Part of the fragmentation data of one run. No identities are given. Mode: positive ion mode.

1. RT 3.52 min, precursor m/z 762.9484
# Product m/z,rel. int.
133.0862,31
177.1126,9
393.2076,13
481.2614,11
525.2874,11
569.3096,8
751.9516,14
760.4617,94
760.9622,79
762.9379,100

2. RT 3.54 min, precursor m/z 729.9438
# Product m/z,rel. int.
133.0844,14
177.1101,7
243.1209,5
393.2094,4
481.2621,7
525.2867,7
569.3082,3
721.4249,5
721.9233,5
729.9352,100

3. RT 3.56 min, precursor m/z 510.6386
# Product m/z,rel. int.
133.0843,64
177.1104,43
393.2083,26
495.9556,30
501.9668,43
502.3018,29
503.2837,79
507.3076,43
508.6070,42
508.9590,100

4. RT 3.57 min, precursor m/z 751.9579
# Product m/z,rel. int.
133.0853,17
177.1119,5
221.1401,3
393.2069,4
437.2358,5
481.2632,4
525.2872,4
743.4355,8
743.9348,8
751.9479,100

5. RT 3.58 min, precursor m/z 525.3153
# Product m/z,rel. int.
133.0846,96
177.1115,33
415.2491,30
516.3079,36
517.9611,65
518.2936,54
521.9846,53
522.3175,31
523.2841,45
523.6304,100

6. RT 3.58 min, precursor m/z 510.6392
# Product m/z,rel. int.
133.0847,100
177.1113,69
221.1372,58
239.1468,34
327.2004,43
371.2263,47
415.2523,47
459.2750,37
503.2893,44
508.9589,39

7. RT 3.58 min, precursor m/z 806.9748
# Product m/z,rel. int.
133.0854,46
419.2260,10
437.2345,17
481.2610,10
525.2853,20
613.3385,10
795.9733,18
804.4857,100
804.9914,55
806.9636,95

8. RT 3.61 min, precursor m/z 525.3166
# Product m/z,rel. int.
133.0848,53
177.1105,26
195.1233,13
221.1367,20
239.1465,15
283.1744,15
371.2280,23
503.3008,17
523.6372,17
525.3099,100

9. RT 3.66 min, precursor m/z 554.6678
# Product m/z,rel. int.
133.0847,51
177.1114,24
221.1371,17
283.1744,11
371.2251,13
415.2493,13
459.2814,12
503.3056,12
552.9899,19
554.6595,100

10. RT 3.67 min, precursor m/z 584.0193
# Product m/z,rel. int.
133.0844,82
177.1125,33
221.1374,33
575.3445,34
576.9940,46
580.6904,76
581.0181,50
581.3584,59
581.9854,50
582.3350,100

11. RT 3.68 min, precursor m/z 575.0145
# Product m/z,rel. int.
133.0846,51
393.2083,27
481.2616,40
567.6633,43
567.9946,37
568.3303,31
569.3246,58
569.6593,32
573.3350,47
575.0064,100

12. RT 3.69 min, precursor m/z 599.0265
# Product m/z,rel. int.
133.0846,41
137.0593,24
177.1109,32
371.2231,24
591.6709,24
595.3649,25
596.0275,23
597.0081,82
597.3473,100
599.0198,75

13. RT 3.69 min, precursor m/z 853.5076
# Product m/z,rel. int.
133.0848,44
177.1091,18
299.1393,19
349.1769,18
525.2903,23
569.3132,19
850.4648,20
850.9845,100
851.4906,57
851.9819,25

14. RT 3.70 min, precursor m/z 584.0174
# Product m/z,rel. int.
133.0850,44
177.1102,22
221.1377,14
576.6660,14
576.9941,13
580.6883,31
581.0182,28
581.3517,14
582.3340,57
584.0095,100

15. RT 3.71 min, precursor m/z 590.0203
# Product m/z,rel. int.
133.0853,52
177.1109,22
525.2897,21
582.3313,32
582.6698,34
584.0118,29
584.3361,26
588.0126,56
588.3447,52
590.0132,100

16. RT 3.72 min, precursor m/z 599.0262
# Product m/z,rel. int.
133.0853,64
177.1095,33
437.2379,23
595.3610,25
595.6984,32
596.0241,23
596.6586,28
597.0115,77
597.3442,60
599.0202,100

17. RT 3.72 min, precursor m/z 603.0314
# Product m/z,rel. int.
133.0848,50
481.2619,31
597.0132,41
597.3513,48
597.6804,36
598.6731,43
599.0084,37
601.0353,41
601.3707,38
603.0259,100

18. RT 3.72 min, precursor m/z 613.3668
# Product m/z,rel. int.
133.0851,92
177.1113,41
481.2538,56
604.6992,58
606.0040,36
606.3525,34
610.0386,100
610.3713,70
611.3320,39
611.6936,86

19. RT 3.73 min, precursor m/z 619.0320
# Product m/z,rel. int.
525.2828,24
569.3102,28
610.0432,23
611.6917,77
612.0197,43
612.3561,35
612.6860,51
613.3427,44
615.7142,25
617.3622,100

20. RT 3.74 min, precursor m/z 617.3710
# Product m/z,rel. int.
133.0855,31
481.2653,37
610.3687,35
611.6897,36
612.0261,30
613.6878,30
614.0231,47
614.3530,29
615.7122,51
617.3652,100

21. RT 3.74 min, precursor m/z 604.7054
# Product m/z,rel. int.
133.0850,100
365.1273,43
525.2955,33
569.3167,32
597.6831,38
598.6786,43
599.6678,31
602.6814,95
603.0232,59
603.1138,36

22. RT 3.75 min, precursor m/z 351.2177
# Product m/z,rel. int.
171.1002,4
193.1200,5
211.1319,5
239.1359,3
281.1408,4
317.2010,4
333.1683,4
349.1598,13
349.1980,17
351.2126,100

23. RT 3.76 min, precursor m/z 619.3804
# Product m/z,rel. int.
133.0861,59
177.1124,35
393.2081,28
481.2648,49
525.2880,30
611.6926,27
616.8700,25
617.3643,48
617.6943,44
619.3735,100

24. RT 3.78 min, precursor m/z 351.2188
# Product m/z,rel. int.
91.0539,54
103.0726,56
139.0490,54
143.1035,54
170.0666,54
199.1417,67
293.1264,67
293.1651,56
337.1207,56
349.1953,100

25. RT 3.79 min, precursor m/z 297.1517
# Product m/z,rel. int.
165.0684,24
181.0651,21
211.0746,39
223.0757,24
237.0897,36
239.2408,25
257.2459,78
275.2547,22
279.1341,100
280.1388,32

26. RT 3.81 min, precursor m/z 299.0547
# Product m/z,rel. int.
158.9738,14
160.9714,9
176.0359,13
202.9824,10
255.0078,12
256.0093,7
257.0043,8
257.2457,22
297.0555,93
299.0519,100

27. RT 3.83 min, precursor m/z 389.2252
# Product m/z,rel. int.
114.0973,9
121.0401,11
152.0878,9
155.1013,9
195.1131,100
217.0959,10
247.1433,9
354.1035,10
362.1360,9
387.2514,10

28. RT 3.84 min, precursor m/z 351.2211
# Product m/z,rel. int.
151.1527,48
152.1001,55
166.0718,52
179.1081,52
217.1222,45
251.0751,55
263.1115,45
271.1668,45
275.0471,55
349.1946,100

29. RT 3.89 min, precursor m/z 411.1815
# Product m/z,rel. int.
107.0856,8
119.0859,8
126.0695,8
209.1463,8
210.1538,8
217.0818,100
218.0862,10
251.1537,10
390.7371,10
409.1826,8

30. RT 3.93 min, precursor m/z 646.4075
# Product m/z,rel. int.
129.1009,100
132.1018,48
143.1179,15
173.0528,15
229.1211,29
613.0347,16
615.3421,16
629.4811,16
629.6425,15
629.7758,22

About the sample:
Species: Homo sapiens
Acquired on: maXis
Run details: material: skin swab
Dataset: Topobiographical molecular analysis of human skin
